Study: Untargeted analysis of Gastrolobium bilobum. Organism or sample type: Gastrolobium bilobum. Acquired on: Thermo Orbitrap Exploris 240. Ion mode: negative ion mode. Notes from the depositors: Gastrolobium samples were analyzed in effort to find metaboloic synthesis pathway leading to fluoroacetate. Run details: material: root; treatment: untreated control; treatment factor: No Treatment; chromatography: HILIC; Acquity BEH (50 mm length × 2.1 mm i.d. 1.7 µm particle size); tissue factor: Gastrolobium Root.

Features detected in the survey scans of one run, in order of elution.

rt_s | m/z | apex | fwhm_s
1 | 221.903 | 4.7e4 | 6
1 | 50.520 | 5.7e4 | 1
2 | 202.069 | 1.9e5 | 1
3 | 50.520 | 5.6e4 | 1
3 | 203.075 | 1.4e5 | 2
3 | 255.927 | 5.2e4 | 5
4 | 68.002 | 8.8e4 | 1
4 | 79.018 | 4.8e4 | 1
4 | 213.884 | 4.4e4 | 1
5 | 93.008 | 3.9e5 | 1
7 | 251.021 | 4.7e4 | 4
8 | 197.808 | 1.0e5 | 1
8 | 199.805 | 4.9e4 | 2
8 | 153.869 | 4.8e4 | 8
8 | 195.811 | 8.9e4 | 1
8 | 276.975 | 5.2e4 | 1
9 | 205.840 | 2.2e5 | 1
9 | 207.837 | 2.1e5 | 1
9 | 226.978 | 1.2e5 | 1
9 | 136.910 | 8.2e4 | 1
9 | 248.887 | 7.3e4 | 1
9 | 340.836 | 7.0e4 | 2
9 | 209.834 | 6.0e4 | 1
9 | 394.891 | 5.2e4 | 1
9 | 376.812 | 4.8e4 | 1
9 | 321.904 | 4.7e4 | 2
9 | 410.865 | 4.5e4 | 1
9 | 316.875 | 4.4e4 | 1
9 | 129.936 | 3.7e5 | 1
9 | 118.993 | 3.1e5 | 2
9 | 386.841 | 1.9e5 | 1
9 | 326.903 | 1.6e5 | 1
9 | 349.867 | 1.4e5 | 1
9 | 119.908 | 5.1e4 | 1
9 | 165.895 | 4.2e4 | 1
9 | 98.949 | 2.9e5 | 1
9 | 180.973 | 2.0e5 | 1
9 | 336.859 | 1.3e5 | 1
9 | 331.933 | 1.1e5 | 1
9 | 593.123 | 9.2e4 | 1
9 | 683.171 | 5.4e4 | 1
9 | 85.947 | 4.6e4 | 1
9 | 147.927 | 4.4e4 | 2
9 | 335.891 | 3.3e5 | 1
9 | 586.375 | 3.1e5 | 1
9 | 239.060 | 2.0e5 | 1
9 | 248.960 | 1.6e5 | 1
9 | 543.442 | 1.3e5 | 1
9 | 223.909 | 1.2e5 | 1
9 | 172.958 | 1.2e5 | 1
9 | 239.903 | 1.2e5 | 3
9 | 174.926 | 1.0e5 | 1
9 | 619.372 | 8.0e4 | 1
9 | 165.041 | 7.8e4 | 1
9 | 681.296 | 7.7e4 | 1
9 | 385.873 | 6.8e4 | 1
9 | 101.941 | 6.8e4 | 1
9 | 264.935 | 6.1e4 | 1
9 | 130.937 | 6.0e4 | 1
9 | 58.606 | 4.8e4 | 1
9 | 179.903 | 4.8e4 | 1
9 | 145.931 | 4.5e4 | 2
9 | 65.265 | 4.4e4 | 1
9 | 316.948 | 4.4e4 | 1
9 | 129.976 | 4.8e5 | 1
9 | 89.024 | 3.0e5 | 16
9 | 461.116 | 1.5e5 | 1
9 | 313.079 | 1.2e5 | 1
9 | 218.963 | 1.2e5 | 1
9 | 142.929 | 1.0e5 | 3
9 | 459.327 | 7.9e4 | 1
9 | 601.361 | 6.7e4 | 1
9 | 225.004 | 5.6e4 | 1
9 | 171.932 | 5.6e4 | 1
9 | 257.920 | 5.4e4 | 1
9 | 147.947 | 4.9e4 | 2
9 | 307.896 | 4.4e4 | 1
9 | 487.379 | 5.2e5 | 1
9 | 250.145 | 4.3e5 | 1
9 | 220.147 | 2.9e5 | 1
9 | 545.299 | 1.8e5 | 1
9 | 489.395 | 1.7e5 | 1
9 | 339.233 | 1.6e5 | 1
9 | 553.289 | 8.5e4 | 1
9 | 102.932 | 8.0e4 | 2
9 | 602.368 | 7.7e4 | 1
9 | 599.381 | 5.3e4 | 1
9 | 145.051 | 5.0e4 | 1
9 | 84.991 | 4.4e4 | 3
9 | 511.327 | 3.9e5 | 1
9 | 538.346 | 2.7e5 | 1
9 | 171.947 | 2.2e5 | 1
9 | 273.891 | 1.7e5 | 1
9 | 585.343 | 1.7e5 | 1
9 | 316.018 | 1.4e5 | 1
9 | 480.268 | 1.4e5 | 0
9 | 679.461 | 1.3e5 | 1
9 | 630.387 | 8.6e4 | 1
9 | 195.906 | 7.5e4 | 2
9 | 541.337 | 5.7e4 | 1
